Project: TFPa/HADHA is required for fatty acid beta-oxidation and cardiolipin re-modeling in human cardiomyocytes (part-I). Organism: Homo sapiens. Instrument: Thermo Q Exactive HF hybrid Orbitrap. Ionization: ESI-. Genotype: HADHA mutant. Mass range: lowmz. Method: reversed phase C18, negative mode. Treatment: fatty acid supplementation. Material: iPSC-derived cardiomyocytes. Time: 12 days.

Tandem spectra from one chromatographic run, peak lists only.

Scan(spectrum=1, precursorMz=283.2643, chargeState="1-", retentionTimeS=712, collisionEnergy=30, masses=[214.2610,283.2643], heights=[10,999])

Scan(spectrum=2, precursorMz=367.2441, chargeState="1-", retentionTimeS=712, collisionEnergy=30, masses=[128.0424,174.9919,202.9873,217.0030], heights=[185,212,999,294])

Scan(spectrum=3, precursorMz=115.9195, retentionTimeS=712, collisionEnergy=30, masses=[89.0132,99.9248,104.9142,115.9196], heights=[66,246,26,999])

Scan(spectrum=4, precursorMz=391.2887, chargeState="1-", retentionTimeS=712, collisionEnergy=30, masses=[87.1123,104.8914,180.8458,281.8074,331.2665], heights=[133,138,147,139,999])

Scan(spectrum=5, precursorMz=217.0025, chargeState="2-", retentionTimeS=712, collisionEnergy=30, masses=[100.9323,115.9195,116.9385,132.9809,158.9742,174.9916,217.0026], heights=[69,176,102,30,97,999,974])

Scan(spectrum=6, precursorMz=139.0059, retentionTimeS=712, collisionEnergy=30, masses=[96.9588,139.0059], heights=[999,424])

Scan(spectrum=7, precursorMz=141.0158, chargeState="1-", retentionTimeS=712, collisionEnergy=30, masses=[82.1539,117.6315,133.2197], heights=[919,999,987])

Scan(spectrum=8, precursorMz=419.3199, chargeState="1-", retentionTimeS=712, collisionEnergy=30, masses=[85.3507,97.0443,97.4807,114.8831,213.4543,255.2321], heights=[103,97,93,89,999,135])

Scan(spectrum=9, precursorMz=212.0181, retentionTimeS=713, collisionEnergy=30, masses=[92.0493,134.0268,136.0427,141.0005,146.0966,148.1121,156.0114], heights=[261,50,204,276,404,999,191])

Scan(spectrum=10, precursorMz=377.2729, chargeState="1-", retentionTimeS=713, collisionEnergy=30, masses=[161.9698,216.2073,216.2284,252.3108], heights=[228,380,999,228])

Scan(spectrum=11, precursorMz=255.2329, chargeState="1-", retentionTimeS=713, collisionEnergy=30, masses=[255.2329,255.2836,255.2971], heights=[999,6,11])

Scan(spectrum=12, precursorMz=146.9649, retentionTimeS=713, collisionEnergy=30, masses=[100.5678], heights=[999])

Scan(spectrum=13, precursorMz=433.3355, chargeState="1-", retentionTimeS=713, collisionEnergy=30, masses=[208.0694,283.2649,331.2651,347.0302,351.2579,373.3142,386.3545], heights=[278,587,999,270,330,407,275])

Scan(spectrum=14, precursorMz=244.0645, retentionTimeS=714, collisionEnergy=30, masses=[100.9324,115.9195,158.9744,166.0315,184.0428,217.9008], heights=[338,999,416,88,735,108])

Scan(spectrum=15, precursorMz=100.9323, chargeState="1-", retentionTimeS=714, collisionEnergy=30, masses=[82.9644,100.9324], heights=[5,999])

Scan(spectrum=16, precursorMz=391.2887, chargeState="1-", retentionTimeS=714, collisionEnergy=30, masses=[70.8733,78.3236,86.4405,162.5981,215.5970,331.2673], heights=[76,70,75,83,420,999])

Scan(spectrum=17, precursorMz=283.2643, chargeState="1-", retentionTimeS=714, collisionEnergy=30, masses=[283.1906,283.2642,283.3226,283.3398,283.3562], heights=[8,999,6,8,5])

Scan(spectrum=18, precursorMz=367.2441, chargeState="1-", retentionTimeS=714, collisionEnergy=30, masses=[90.9393,174.9902,202.9875,217.0033,251.7235], heights=[332,309,999,434,296])

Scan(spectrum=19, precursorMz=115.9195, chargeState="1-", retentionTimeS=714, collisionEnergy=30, masses=[89.0135,94.0389,99.9247,115.9195], heights=[138,42,265,999])

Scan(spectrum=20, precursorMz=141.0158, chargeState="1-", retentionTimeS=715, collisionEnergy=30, masses=[70.2854,98.2671,109.9694], heights=[999,938,932])

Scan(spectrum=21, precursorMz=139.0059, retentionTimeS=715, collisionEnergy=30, masses=[96.9588,139.0059], heights=[999,358])

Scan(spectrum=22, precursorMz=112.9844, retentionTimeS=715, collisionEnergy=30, masses=[70.0541,72.9162,81.8849,87.9482,91.0498,91.8951,93.0348,95.9502,96.9935,102.9962], heights=[872,777,804,722,733,741,816,999,802,816])

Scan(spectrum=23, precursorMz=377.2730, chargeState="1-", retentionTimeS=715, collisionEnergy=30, masses=[88.0104,102.9027,108.2100,195.5122,213.7118], heights=[102,109,105,142,999])

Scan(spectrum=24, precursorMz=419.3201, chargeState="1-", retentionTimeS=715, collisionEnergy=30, masses=[72.9866,73.0215,93.9359,113.0595,141.0160], heights=[681,614,783,822,999])

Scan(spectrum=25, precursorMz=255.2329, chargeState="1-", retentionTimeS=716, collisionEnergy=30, masses=[213.0841,255.2328], heights=[7,999])

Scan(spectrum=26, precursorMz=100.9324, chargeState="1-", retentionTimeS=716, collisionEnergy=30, masses=[99.9245,100.9323], heights=[515,999])

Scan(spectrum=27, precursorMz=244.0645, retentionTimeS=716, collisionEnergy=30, masses=[100.9324,115.9195,158.9746,166.0321,184.0428,217.8997], heights=[528,999,375,98,759,105])

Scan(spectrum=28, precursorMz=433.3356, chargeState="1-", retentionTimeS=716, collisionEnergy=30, masses=[88.9386,209.9970,283.2645,331.2671,351.2517,373.3147], heights=[405,409,999,789,519,553])

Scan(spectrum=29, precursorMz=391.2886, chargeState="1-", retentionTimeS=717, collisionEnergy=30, masses=[72.6552,74.6188,104.4747,106.7402,111.4562,119.6293,180.6488,215.5781,331.2681], heights=[118,116,122,109,141,117,128,340,999])

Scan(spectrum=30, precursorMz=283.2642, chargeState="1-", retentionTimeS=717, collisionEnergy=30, masses=[283.1916,283.2043,283.2642,283.3232,283.3397], heights=[6,5,999,6,10])

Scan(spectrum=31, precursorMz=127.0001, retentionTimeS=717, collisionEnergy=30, masses=[77.7625,87.1515,88.1180,89.0233], heights=[942,933,999,905])

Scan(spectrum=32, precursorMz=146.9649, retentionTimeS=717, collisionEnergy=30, masses=[146.9863], heights=[999])

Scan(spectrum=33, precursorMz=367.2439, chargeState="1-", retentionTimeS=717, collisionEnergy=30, masses=[96.4747,122.7225,125.3370,217.0007,219.3956,233.0200], heights=[646,561,602,718,999,643])

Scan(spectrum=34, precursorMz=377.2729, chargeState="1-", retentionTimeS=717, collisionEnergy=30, masses=[82.9954,213.1423,213.1667,219.8698], heights=[119,247,999,115])

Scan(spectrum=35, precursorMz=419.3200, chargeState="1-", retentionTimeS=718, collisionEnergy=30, masses=[77.2760,81.7130,85.1682,112.4116,112.7397,119.2894,148.2667,218.0229,255.2341], heights=[297,276,267,245,240,262,287,999,283])

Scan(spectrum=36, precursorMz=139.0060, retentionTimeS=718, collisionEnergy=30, masses=[96.9589,139.0058], heights=[999,356])

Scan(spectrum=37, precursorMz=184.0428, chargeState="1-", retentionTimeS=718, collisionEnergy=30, masses=[76.9687,94.9792,116.0338,166.0322,182.0265,184.0428], heights=[58,25,6,141,22,999])

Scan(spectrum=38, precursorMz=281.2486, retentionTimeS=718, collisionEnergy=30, masses=[115.8660,116.9711,281.2486], heights=[7,15,999])

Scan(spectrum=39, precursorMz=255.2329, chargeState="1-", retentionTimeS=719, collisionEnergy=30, masses=[213.0736,255.2329], heights=[11,999])

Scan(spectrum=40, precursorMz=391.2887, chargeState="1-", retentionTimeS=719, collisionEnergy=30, masses=[97.4128,220.5936,294.5373,305.7874,331.2668], heights=[65,118,75,77,999])

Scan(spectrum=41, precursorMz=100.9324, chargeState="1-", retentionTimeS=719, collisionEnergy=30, masses=[99.9245,100.9323], heights=[517,999])

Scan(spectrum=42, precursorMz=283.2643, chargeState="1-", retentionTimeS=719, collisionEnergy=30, masses=[70.8142,213.5877,283.2642], heights=[14,14,999])

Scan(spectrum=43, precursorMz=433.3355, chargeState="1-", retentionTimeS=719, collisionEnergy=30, masses=[112.9318,147.8570,182.1753,283.2659,331.2685], heights=[271,311,331,999,696])

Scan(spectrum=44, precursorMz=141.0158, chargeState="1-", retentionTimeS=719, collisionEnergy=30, masses=[83.0578,119.8433,135.8719], heights=[999,825,703])

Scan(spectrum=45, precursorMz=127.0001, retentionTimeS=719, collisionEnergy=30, masses=[83.0494,96.0064,112.9743], heights=[999,802,949])

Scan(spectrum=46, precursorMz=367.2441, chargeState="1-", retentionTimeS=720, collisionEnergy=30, masses=[202.9870,217.0029], heights=[999,439])

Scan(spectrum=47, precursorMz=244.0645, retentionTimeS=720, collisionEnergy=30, masses=[100.9324,115.9195,116.9274,132.9228,158.9744,166.0320,184.0428,217.9010], heights=[469,999,27,28,413,126,860,95])

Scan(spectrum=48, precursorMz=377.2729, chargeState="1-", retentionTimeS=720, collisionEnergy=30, masses=[133.2901,217.3469,319.4950], heights=[202,999,237])

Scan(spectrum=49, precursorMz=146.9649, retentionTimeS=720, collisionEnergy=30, masses=[76.3009,97.9149,118.1697], heights=[999,858,907])

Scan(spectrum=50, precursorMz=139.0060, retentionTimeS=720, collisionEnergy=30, masses=[96.9589,139.0059], heights=[999,358])

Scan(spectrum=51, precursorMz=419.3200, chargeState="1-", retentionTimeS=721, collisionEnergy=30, masses=[223.1613,249.2348,283.2626,359.2933], heights=[967,808,922,999])

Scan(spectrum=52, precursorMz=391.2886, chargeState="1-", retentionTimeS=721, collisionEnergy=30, masses=[216.2155,216.2396,233.7639,276.7722,286.2089,331.2677,350.2005], heights=[277,167,91,91,94,999,86])

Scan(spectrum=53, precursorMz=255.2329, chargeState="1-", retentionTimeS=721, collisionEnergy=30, masses=[213.0800,255.2328], heights=[11,999])

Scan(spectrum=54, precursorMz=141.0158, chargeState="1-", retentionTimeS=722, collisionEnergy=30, masses=[119.4381,124.9179,131.5839], heights=[868,888,999])

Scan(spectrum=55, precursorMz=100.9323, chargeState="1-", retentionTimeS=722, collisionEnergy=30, masses=[99.9246,100.9323,100.9527], heights=[527,999,7])

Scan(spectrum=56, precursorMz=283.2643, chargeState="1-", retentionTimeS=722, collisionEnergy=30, masses=[70.8141,283.2642], heights=[11,999])

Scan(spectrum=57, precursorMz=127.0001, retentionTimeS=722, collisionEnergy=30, masses=[81.4519,110.1209], heights=[983,999])

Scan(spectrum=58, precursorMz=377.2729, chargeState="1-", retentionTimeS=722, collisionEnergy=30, masses=[214.2692,271.9505], heights=[999,125])

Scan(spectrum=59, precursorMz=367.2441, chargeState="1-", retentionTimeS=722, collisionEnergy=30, masses=[97.8601,109.8805,217.0029,267.7298,285.2727], heights=[626,724,999,755,777])

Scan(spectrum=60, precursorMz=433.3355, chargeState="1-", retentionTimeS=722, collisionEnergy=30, masses=[81.0928,87.0078,113.0603,127.0002,194.9670,283.2635,331.2674,351.2522,373.3148], heights=[415,584,446,663,457,797,999,594,810])
